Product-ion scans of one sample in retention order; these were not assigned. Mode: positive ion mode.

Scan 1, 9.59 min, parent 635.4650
{"moz": [173.1351, 209.1146, 248.1228, 267.1207, 268.1231, 308.2931, 383.3236, 632.4244, 633.4417, 635.4577], "y": [7, 6, 5, 100, 15, 5, 5, 6, 11, 39]}

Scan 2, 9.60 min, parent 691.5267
{"moz": [289.1009, 290.1057, 307.1919, 369.3495, 381.3146, 382.3224, 383.3300, 384.3333, 657.4416, 691.5190], "y": [25, 7, 12, 8, 42, 23, 100, 34, 10, 22]}

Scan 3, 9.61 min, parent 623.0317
{"moz": [393.9704, 413.9753, 415.9720, 455.9868, 475.9933, 477.9895, 540.0055, 541.0071, 558.0159, 623.0316], "y": [20, 14, 14, 18, 24, 40, 100, 12, 34, 99]}

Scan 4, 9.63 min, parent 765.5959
{"moz": [111.1183, 184.0732, 263.1986, 369.3472, 381.2617, 382.2636, 383.2571, 383.3274, 763.5793, 765.6011], "y": [9, 13, 6, 8, 62, 11, 6, 7, 15, 100]}

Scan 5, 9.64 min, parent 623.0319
{"moz": [393.9706, 413.9759, 415.9721, 455.9868, 475.9927, 477.9899, 540.0054, 541.0098, 558.0158, 623.0329], "y": [23, 14, 13, 20, 21, 40, 100, 12, 36, 98]}

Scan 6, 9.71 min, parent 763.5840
{"moz": [101.0732, 184.0749, 185.0722, 227.1271, 379.2445, 381.2589, 382.2628, 719.5566, 761.5677, 763.5851], "y": [3, 15, 3, 2, 5, 24, 5, 2, 2, 100]}

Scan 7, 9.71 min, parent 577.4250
{"moz": [135.1201, 161.1335, 209.0784, 210.0742, 210.1026, 263.1279, 295.3190, 296.2646, 385.3430, 575.4258], "y": [7, 4, 100, 5, 4, 4, 4, 4, 4, 4]}

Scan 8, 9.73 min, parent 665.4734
{"moz": [265.1020, 297.1322, 298.1317, 439.1992, 495.2639, 496.2660, 551.3282, 607.3942, 663.4690, 665.4747], "y": [19, 100, 23, 8, 33, 10, 10, 5, 6, 59]}

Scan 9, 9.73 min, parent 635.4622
{"moz": [109.1005, 267.1205, 268.1233, 633.4523, 635.4644], "y": [3, 100, 14, 2, 41]}

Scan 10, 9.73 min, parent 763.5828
{"moz": [101.0712, 133.1000, 184.0733, 185.0762, 379.2422, 381.2234, 381.2622, 383.3348, 761.5735, 763.5848], "y": [4, 4, 25, 10, 10, 3, 32, 5, 22, 100]}

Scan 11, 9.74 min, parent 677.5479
{"moz": [243.2094, 264.2669, 367.3297, 369.3492, 370.3573, 383.3309, 384.3325, 385.3293, 495.2623, 551.3313], "y": [9, 9, 14, 32, 9, 100, 34, 8, 11, 10]}

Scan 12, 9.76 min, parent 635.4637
{"moz": [109.0983, 265.1010, 267.1207, 268.1234, 269.1289, 370.3548, 633.4570, 635.4617], "y": [2, 3, 100, 13, 5, 2, 4, 46]}

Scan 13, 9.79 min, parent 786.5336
{"moz": [124.0872, 125.0834, 184.0726, 495.2655, 496.2675, 551.3259, 552.3311, 607.3911, 608.3900, 663.4573], "y": [100, 20, 9, 32, 13, 41, 12, 45, 10, 22]}

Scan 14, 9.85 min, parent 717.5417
{"moz": [333.2024, 335.2191, 336.2221, 351.2129, 352.2169, 368.3497, 369.3486, 383.3339, 715.5366, 717.5433], "y": [2, 37, 5, 3, 1, 1, 3, 2, 3, 100]}

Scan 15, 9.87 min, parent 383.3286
{"moz": [107.0487, 114.0941, 128.1013, 145.0970, 153.0268, 157.1039, 159.1138, 170.9976, 171.1135, 383.3325], "y": [7, 5, 6, 8, 6, 7, 12, 6, 6, 100]}

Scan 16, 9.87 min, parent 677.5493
{"moz": [147.1179, 161.1333, 293.2195, 311.1464, 369.3498, 370.3504, 383.3312, 384.3339, 385.3409, 495.2645], "y": [11, 6, 5, 18, 12, 8, 100, 20, 6, 5]}

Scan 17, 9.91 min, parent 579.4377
{"moz": [147.1187, 195.1249, 211.0939, 212.0939, 265.1740, 369.3504, 517.4592, 518.4601, 563.4990, 579.4352], "y": [4, 12, 100, 11, 3, 7, 16, 6, 3, 32]}

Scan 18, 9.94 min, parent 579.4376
{"moz": [147.1166, 195.1233, 196.1286, 211.0945, 212.0926, 258.9564, 282.2733, 369.3567, 383.3301, 579.4352], "y": [8, 8, 3, 100, 4, 5, 4, 9, 6, 32]}

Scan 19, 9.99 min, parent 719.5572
{"moz": [335.2184, 336.2172, 349.2023, 351.2196, 353.2271, 495.2639, 551.3352, 607.3826, 717.5376, 719.5553], "y": [31, 6, 4, 4, 16, 4, 4, 6, 6, 100]}

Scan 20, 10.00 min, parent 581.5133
{"moz": [109.0980, 119.0874, 147.1176, 282.2758, 296.3297, 313.2903, 525.4629, 546.4846, 579.5018, 581.5136], "y": [5, 5, 6, 8, 5, 7, 5, 5, 14, 100]}

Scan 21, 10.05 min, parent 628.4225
{"moz": [311.0786, 529.3203, 530.3248, 532.3243, 572.3701, 573.3727, 574.3682, 587.3927, 588.4030, 589.3979], "y": [22, 24, 34, 22, 100, 63, 49, 28, 32, 25]}

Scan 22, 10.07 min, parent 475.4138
{"moz": [107.0488, 108.0540, 123.0967, 149.0612, 150.0613, 163.1109, 205.1247, 251.0403, 473.3394], "y": [100, 7, 3, 39, 7, 45, 5, 3, 7]}

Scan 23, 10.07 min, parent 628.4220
{"moz": [249.0831, 263.0547, 311.0803, 530.3199, 572.3729, 573.3771, 574.3742, 587.3981, 588.4038, 625.5451], "y": [16, 17, 25, 49, 100, 26, 28, 22, 35, 17]}

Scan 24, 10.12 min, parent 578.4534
{"moz": [210.1107, 211.1131, 324.2863, 576.4139, 578.4533], "y": [100, 8, 2, 3, 29]}

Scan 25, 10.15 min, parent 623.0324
{"moz": [331.9536, 393.9709, 413.9768, 415.9724, 455.9860, 475.9930, 477.9897, 540.0062, 558.0181, 623.0318], "y": [13, 23, 17, 12, 18, 23, 38, 100, 32, 95]}

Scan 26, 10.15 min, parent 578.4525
{"moz": [115.9622, 117.9600, 121.1032, 135.1199, 210.1099, 211.1127, 264.2612, 282.2840, 575.4121, 578.4574], "y": [3, 3, 3, 5, 100, 11, 3, 3, 3, 28]}

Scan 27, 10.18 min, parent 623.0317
{"moz": [331.9522, 393.9692, 413.9787, 415.9730, 455.9871, 475.9948, 477.9901, 540.0058, 558.0168, 623.0312], "y": [12, 21, 14, 17, 14, 20, 38, 100, 29, 92]}

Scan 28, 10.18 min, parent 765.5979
{"moz": [105.0735, 133.1027, 161.1341, 184.0721, 381.2626, 382.2636, 396.2332, 397.2263, 763.5775, 765.5936], "y": [7, 7, 8, 14, 34, 14, 7, 18, 25, 100]}

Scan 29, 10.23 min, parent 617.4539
{"moz": [249.1095, 250.1127, 455.9917, 477.9883, 540.0060, 617.4555], "y": [100, 12, 3, 2, 5, 26]}

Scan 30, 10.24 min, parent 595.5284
{"moz": [133.9743, 159.1153, 227.1290, 259.2401, 310.3144, 327.3371, 369.3486, 370.3603, 593.5136, 595.5299], "y": [13, 12, 15, 12, 24, 12, 30, 11, 41, 100]}

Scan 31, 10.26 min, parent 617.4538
{"moz": [115.9629, 249.1092, 250.1114, 331.9556, 369.3480, 393.9766, 477.9958, 539.9998, 615.5781, 617.4550], "y": [3, 100, 12, 3, 3, 3, 4, 8, 7, 20]}

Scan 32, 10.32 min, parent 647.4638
{"moz": [278.1393, 279.0833, 279.1202, 280.1191, 281.1333, 283.1600, 622.0248, 645.4854, 645.5601, 647.4597], "y": [10, 5, 100, 17, 26, 4, 6, 4, 4, 36]}

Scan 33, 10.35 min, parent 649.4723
{"moz": [115.9694, 133.0850, 163.1438, 279.1173, 281.1378, 282.1394, 283.1504, 383.3291, 647.4744, 649.4806], "y": [3, 3, 4, 8, 100, 10, 3, 3, 8, 47]}

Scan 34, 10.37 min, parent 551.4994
{"moz": [133.9793, 135.9706, 180.9849, 223.0560, 298.3434, 355.0733, 494.0051, 551.5021], "y": [5, 8, 6, 6, 6, 5, 7, 100]}

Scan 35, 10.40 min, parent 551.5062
{"moz": [115.9652, 117.9596, 133.9761, 151.1145, 197.0529, 211.2012, 298.3478, 381.2814, 549.3666, 551.5020], "y": [7, 18, 9, 6, 6, 5, 16, 9, 6, 100]}

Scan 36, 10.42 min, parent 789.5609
{"moz": [184.0720, 245.0490, 351.2147, 353.2302, 369.3507, 387.1655, 719.5612, 721.5745, 722.5775, 723.5742], "y": [10, 9, 12, 63, 14, 18, 9, 100, 39, 15]}

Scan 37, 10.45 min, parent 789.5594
{"moz": [184.0726, 285.0787, 353.2282, 354.2428, 387.1614, 720.5694, 721.5764, 722.5739, 723.5839, 785.6375], "y": [14, 5, 52, 7, 13, 5, 100, 48, 11, 4]}

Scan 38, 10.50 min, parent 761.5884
{"moz": [184.0755, 185.0751, 211.0941, 369.3480, 383.3352, 395.2379, 484.3763, 505.3470, 573.4883, 761.5861], "y": [8, 3, 15, 4, 4, 5, 5, 26, 4, 100]}

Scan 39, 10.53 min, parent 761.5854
{"moz": [184.0734, 211.0954, 227.1254, 370.3475, 483.3666, 505.3499, 506.3487, 551.4926, 759.5728, 761.5900], "y": [8, 22, 6, 6, 7, 13, 8, 11, 11, 100]}

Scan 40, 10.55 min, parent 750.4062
{"moz": [693.3376, 709.3796, 710.3826, 711.3781, 712.3789], "y": [3, 100, 47, 52, 14]}

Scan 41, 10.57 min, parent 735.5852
{"moz": [319.1952, 351.2495, 352.2480, 365.1965, 366.2079, 367.2218, 369.2223, 369.3376, 733.5601, 735.5903], "y": [6, 73, 10, 10, 5, 7, 10, 6, 17, 100]}

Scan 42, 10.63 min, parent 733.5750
{"moz": [147.1208, 351.2492, 353.2176, 363.1765, 365.1961, 367.2071, 367.2559, 384.3571, 587.5374, 733.5701], "y": [6, 35, 6, 7, 7, 6, 7, 8, 9, 100]}

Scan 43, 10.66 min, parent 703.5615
{"moz": [124.1230, 167.0502, 317.2102, 319.2189, 320.2285, 321.2381, 666.8896, 701.5451, 701.6249, 703.5596], "y": [6, 6, 34, 17, 6, 17, 6, 69, 6, 100]}

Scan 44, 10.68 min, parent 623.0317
{"moz": [331.9543, 393.9709, 413.9749, 415.9691, 455.9869, 475.9934, 477.9912, 540.0057, 558.0153, 623.0334], "y": [17, 23, 14, 13, 28, 19, 38, 94, 29, 100]}

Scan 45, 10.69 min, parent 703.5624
{"moz": [158.9719, 317.2065, 318.2159, 319.2242, 320.2229, 321.2375, 406.3194, 700.5523, 701.5446, 703.5635], "y": [6, 68, 9, 19, 8, 14, 7, 7, 85, 100]}

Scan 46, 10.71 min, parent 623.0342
{"moz": [269.9354, 393.9690, 413.9751, 415.9744, 455.9881, 475.9917, 477.9908, 540.0082, 558.0165, 623.0334], "y": [9, 15, 11, 15, 17, 21, 46, 100, 34, 79]}

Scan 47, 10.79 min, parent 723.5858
{"moz": [225.1133, 351.2136, 352.2222, 353.2302, 354.2319, 685.4335, 719.5432, 720.5579, 721.5751, 723.5844], "y": [5, 7, 8, 82, 28, 22, 10, 15, 74, 100]}

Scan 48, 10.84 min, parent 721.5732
{"moz": [190.1116, 351.2132, 352.2140, 353.2294, 354.2293, 587.5427, 685.4387, 718.5425, 719.5560, 721.5756], "y": [3, 27, 8, 100, 19, 3, 3, 4, 23, 76]}

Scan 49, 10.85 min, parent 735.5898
{"moz": [133.9755, 351.2500, 352.2520, 353.2349, 365.2041, 367.2079, 369.3484, 732.5824, 733.5929, 735.5861], "y": [4, 36, 6, 6, 3, 4, 4, 6, 15, 100]}

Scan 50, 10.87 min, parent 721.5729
{"moz": [350.2034, 351.2135, 352.2168, 353.2294, 354.1909, 354.2370, 718.5511, 719.5394, 721.5716], "y": [2, 19, 3, 100, 2, 17, 4, 11, 84]}

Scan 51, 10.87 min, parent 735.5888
{"moz": [96.0883, 115.9653, 351.2542, 352.2521, 353.2253, 365.2296, 367.2448, 733.5438, 733.5891, 735.5897], "y": [4, 6, 30, 6, 9, 5, 6, 11, 20, 100]}

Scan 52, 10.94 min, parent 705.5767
{"moz": [220.0261, 237.1056, 319.2162, 321.2359, 322.2447, 335.2153, 702.5038, 702.5752, 703.5611, 705.5728], "y": [6, 6, 7, 33, 12, 6, 7, 7, 15, 100]}

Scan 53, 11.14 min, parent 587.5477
{"moz": [133.9729, 243.9356, 291.1516, 587.5474], "y": [3, 3, 3, 100]}

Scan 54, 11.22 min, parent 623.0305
{"moz": [331.9558, 393.9720, 415.9690, 455.9913, 475.9954, 477.9912, 540.0105, 558.0192, 621.4211, 623.0319], "y": [18, 14, 17, 15, 16, 38, 100, 30, 16, 91]}

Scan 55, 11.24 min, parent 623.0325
{"moz": [351.9572, 393.9690, 415.9745, 455.9884, 475.9946, 477.9876, 540.0050, 541.0087, 558.0233, 623.0326], "y": [17, 22, 17, 20, 24, 47, 100, 21, 32, 83]}

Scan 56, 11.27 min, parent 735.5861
{"moz": [211.0957, 281.1391, 365.2292, 367.2461, 368.2418, 369.2511, 673.9886, 732.6308, 733.5722, 735.5883], "y": [8, 5, 15, 96, 17, 8, 5, 5, 12, 100]}

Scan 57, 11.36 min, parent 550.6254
{"moz": [133.9759, 134.9962, 179.0660, 273.0624, 383.2210, 431.2845, 504.9944, 550.6291], "y": [7, 5, 5, 5, 5, 5, 5, 100]}

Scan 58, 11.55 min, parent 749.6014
{"moz": [147.1130, 165.1628, 225.0405, 379.2428, 380.2470, 381.2117, 381.2607, 382.2613, 747.5914, 749.6031], "y": [6, 6, 7, 94, 20, 6, 100, 29, 43, 91]}

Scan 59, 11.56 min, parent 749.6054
{"moz": [149.1292, 195.1006, 370.3534, 379.2459, 380.2473, 381.2607, 382.2640, 384.2694, 747.5833, 749.6042], "y": [3, 8, 3, 72, 13, 100, 25, 3, 21, 93]}

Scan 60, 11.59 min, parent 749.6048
{"moz": [379.2443, 380.2530, 381.2600, 382.2643, 383.2702, 747.5911, 749.6035], "y": [23, 4, 100, 23, 3, 14, 96]}

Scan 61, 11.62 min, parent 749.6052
{"moz": [195.0981, 379.2458, 380.2550, 381.2609, 382.2651, 747.5898, 749.6042], "y": [3, 15, 3, 100, 17, 8, 95]}

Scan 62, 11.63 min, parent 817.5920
{"moz": [336.2250, 379.2492, 381.2600, 382.2678, 551.0298, 747.5818, 748.5963, 749.6067, 750.6099, 751.6050], "y": [9, 9, 47, 19, 6, 13, 8, 100, 51, 19]}

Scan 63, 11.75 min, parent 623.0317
{"moz": [289.9390, 331.9489, 393.9688, 413.9787, 455.9906, 475.9891, 477.9872, 540.0024, 558.0191, 623.0325], "y": [24, 27, 37, 26, 38, 26, 88, 100, 39, 70]}

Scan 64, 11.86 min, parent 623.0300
{"moz": [393.9682, 455.9872, 457.9862, 475.9959, 477.9902, 540.0054, 541.0052, 558.0184, 621.4299, 623.0292], "y": [19, 30, 13, 14, 34, 87, 14, 27, 13, 100]}

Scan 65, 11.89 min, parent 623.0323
{"moz": [393.9665, 415.9741, 455.9904, 457.9838, 475.9933, 477.9915, 540.0068, 541.0156, 558.0128, 623.0334], "y": [35, 16, 30, 15, 20, 55, 100, 12, 34, 79]}

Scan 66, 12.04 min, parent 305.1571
{"moz": [170.0335, 198.9989, 212.2351, 289.1364, 303.1423, 303.1807, 305.1595], "y": [4, 4, 9, 3, 7, 4, 100]}

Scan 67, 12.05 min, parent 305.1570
{"moz": [98.9209, 212.2399, 255.0110, 296.0495, 303.1539, 305.1560], "y": [3, 8, 3, 3, 3, 100]}

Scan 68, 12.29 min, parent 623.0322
{"moz": [331.9532, 393.9699, 413.9768, 415.9738, 455.9864, 475.9927, 477.9887, 540.0050, 558.0172, 623.0320], "y": [13, 22, 11, 14, 17, 21, 37, 97, 28, 100]}

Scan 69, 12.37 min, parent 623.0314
{"moz": [393.9703, 413.9780, 415.9716, 455.9861, 475.9932, 477.9885, 540.0062, 541.0068, 558.0159, 623.0319], "y": [19, 12, 14, 17, 18, 36, 90, 9, 28, 100]}

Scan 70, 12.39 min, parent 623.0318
{"moz": [331.9536, 393.9703, 413.9754, 415.9713, 455.9874, 475.9956, 477.9893, 540.0056, 558.0171, 623.0320], "y": [11, 22, 12, 12, 19, 20, 40, 96, 30, 100]}

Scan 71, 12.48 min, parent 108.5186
{"moz": [97.9311, 99.9485], "y": [35, 100]}

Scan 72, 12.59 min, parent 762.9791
{"moz": [540.0043, 602.0218, 622.0316, 677.9653, 678.9662, 695.9774, 696.9675, 721.9575, 722.9561, 739.9696], "y": [30, 56, 16, 84, 27, 100, 43, 70, 17, 90]}

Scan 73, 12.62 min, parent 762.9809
{"moz": [540.0081, 602.0229, 675.9540, 677.9655, 678.9763, 693.9673, 695.9717, 696.9775, 721.9559, 739.9633], "y": [26, 54, 14, 62, 12, 13, 100, 14, 58, 54]}

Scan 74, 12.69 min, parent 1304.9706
{"moz": [266.9131, 282.8834, 622.0228, 623.0380, 683.9572, 701.9585, 702.9702, 703.9625, 711.9636, 1304.9818], "y": [5, 8, 31, 6, 14, 100, 20, 45, 6, 27]}

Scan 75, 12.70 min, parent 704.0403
{"moz": [133.1022, 169.0642, 266.9117, 366.8245, 506.1533, 512.7799, 602.0236, 622.0336, 644.0150, 645.0205], "y": [7, 7, 7, 5, 6, 6, 22, 7, 100, 24]}

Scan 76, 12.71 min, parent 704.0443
{"moz": [250.9400, 430.7801, 538.0029, 540.6900, 543.6904, 602.0276, 622.0286, 623.0302, 644.0125, 668.9919], "y": [13, 7, 6, 6, 6, 28, 11, 7, 100, 6]}

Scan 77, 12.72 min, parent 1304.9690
{"moz": [622.0317, 683.9572, 701.9580, 702.9696, 703.9564, 704.9551, 705.9862, 711.9517, 713.9595, 1304.9764], "y": [26, 21, 100, 15, 45, 8, 6, 6, 11, 26]}

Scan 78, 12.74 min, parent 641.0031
{"moz": [250.9461, 332.9056, 502.7552, 513.1788, 526.6509, 540.0035, 591.4877, 602.0196, 603.0143, 622.0275], "y": [14, 13, 16, 12, 12, 22, 13, 100, 13, 34]}

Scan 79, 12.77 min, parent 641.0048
{"moz": [99.0168, 202.9848, 214.9190, 332.8337, 501.2495, 540.0086, 562.0052, 602.0261, 603.0231, 622.0222], "y": [9, 9, 9, 10, 10, 17, 12, 100, 13, 28]}

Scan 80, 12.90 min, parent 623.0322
{"moz": [393.9695, 413.9757, 415.9726, 455.9865, 475.9918, 477.9886, 540.0056, 541.0059, 558.0164, 623.0313], "y": [20, 12, 11, 16, 22, 37, 94, 11, 30, 100]}

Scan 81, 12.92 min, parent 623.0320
{"moz": [393.9708, 413.9773, 415.9710, 455.9881, 475.9936, 477.9890, 540.0059, 541.0109, 558.0161, 623.0322], "y": [21, 12, 12, 18, 20, 36, 94, 10, 29, 100]}

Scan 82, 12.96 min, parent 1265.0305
{"moz": [151.0134, 622.0276, 644.0081, 645.0109, 646.0175, 705.9767, 776.1539, 896.1754], "y": [3, 22, 100, 23, 3, 3, 3, 4]}

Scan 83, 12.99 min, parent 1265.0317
{"moz": [622.0321, 623.0364, 644.0132, 645.0218, 646.0229, 731.9438, 848.1694, 1041.4005], "y": [17, 4, 100, 19, 7, 4, 3, 3]}

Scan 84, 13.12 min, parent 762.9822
{"moz": [540.0043, 602.0243, 622.0364, 677.9645, 695.9781, 696.9838, 721.9600, 722.9398, 739.9676, 740.9685], "y": [20, 39, 19, 36, 100, 18, 35, 14, 36, 13]}

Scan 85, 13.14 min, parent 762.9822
{"moz": [540.0070, 602.0229, 675.9617, 677.9646, 693.9639, 695.9750, 696.9708, 721.9548, 739.9572, 740.9659], "y": [27, 67, 15, 91, 21, 100, 17, 47, 55, 19]}

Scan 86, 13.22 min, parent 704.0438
{"moz": [518.0167, 591.8073, 602.0202, 622.0226, 644.0125, 645.0175], "y": [6, 4, 16, 12, 100, 17]}

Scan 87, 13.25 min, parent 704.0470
{"moz": [320.8015, 602.0191, 622.0247, 635.9813, 644.0114, 645.0092, 646.0048], "y": [4, 10, 5, 5, 100, 16, 5]}

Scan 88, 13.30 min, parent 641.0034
{"moz": [518.0032, 602.0326, 603.0301], "y": [22, 100, 40]}

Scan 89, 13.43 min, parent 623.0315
{"moz": [393.9697, 413.9765, 415.9724, 455.9880, 475.9918, 477.9892, 540.0063, 541.0089, 558.0175, 623.0317], "y": [20, 14, 12, 18, 23, 37, 91, 12, 29, 100]}

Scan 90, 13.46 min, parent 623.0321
{"moz": [393.9708, 413.9766, 415.9713, 455.9874, 475.9931, 477.9897, 540.0065, 541.0094, 558.0174, 623.0320], "y": [21, 12, 11, 17, 20, 36, 100, 10, 30, 97]}

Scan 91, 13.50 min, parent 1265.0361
{"moz": [622.0353, 644.0096, 645.0194, 646.0137, 1095.0791], "y": [4, 100, 12, 11, 3]}

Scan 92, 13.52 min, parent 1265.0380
{"moz": [510.8540, 543.7514, 622.0315, 644.0076, 645.0211, 756.8635, 1055.1582, 1059.6318], "y": [4, 4, 16, 100, 17, 4, 5, 5]}

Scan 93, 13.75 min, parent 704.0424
{"moz": [423.8430, 430.9447, 602.0181, 622.0137, 644.0117, 645.0350, 650.6254], "y": [4, 4, 15, 10, 100, 8, 4]}

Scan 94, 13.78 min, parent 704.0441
{"moz": [573.9719, 582.0278, 602.0206, 603.0305, 623.0209, 644.0138, 645.0088, 645.0303], "y": [5, 7, 32, 4, 4, 100, 8, 9]}

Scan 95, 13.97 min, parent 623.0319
{"moz": [393.9703, 413.9768, 415.9722, 455.9874, 475.9942, 477.9894, 540.0059, 541.0093, 558.0178, 623.0319], "y": [19, 12, 15, 17, 20, 34, 95, 12, 27, 100]}

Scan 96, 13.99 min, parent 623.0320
{"moz": [393.9700, 413.9763, 415.9718, 455.9870, 475.9933, 477.9889, 540.0055, 541.0070, 558.0170, 623.0319], "y": [19, 13, 11, 19, 19, 34, 92, 12, 30, 100]}

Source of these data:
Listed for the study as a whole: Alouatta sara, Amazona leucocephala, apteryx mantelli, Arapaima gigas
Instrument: maXis
Extract: methanol, 6x diluted
Method: Kinetex Polar C18, qTOF maXis, positive mode
Data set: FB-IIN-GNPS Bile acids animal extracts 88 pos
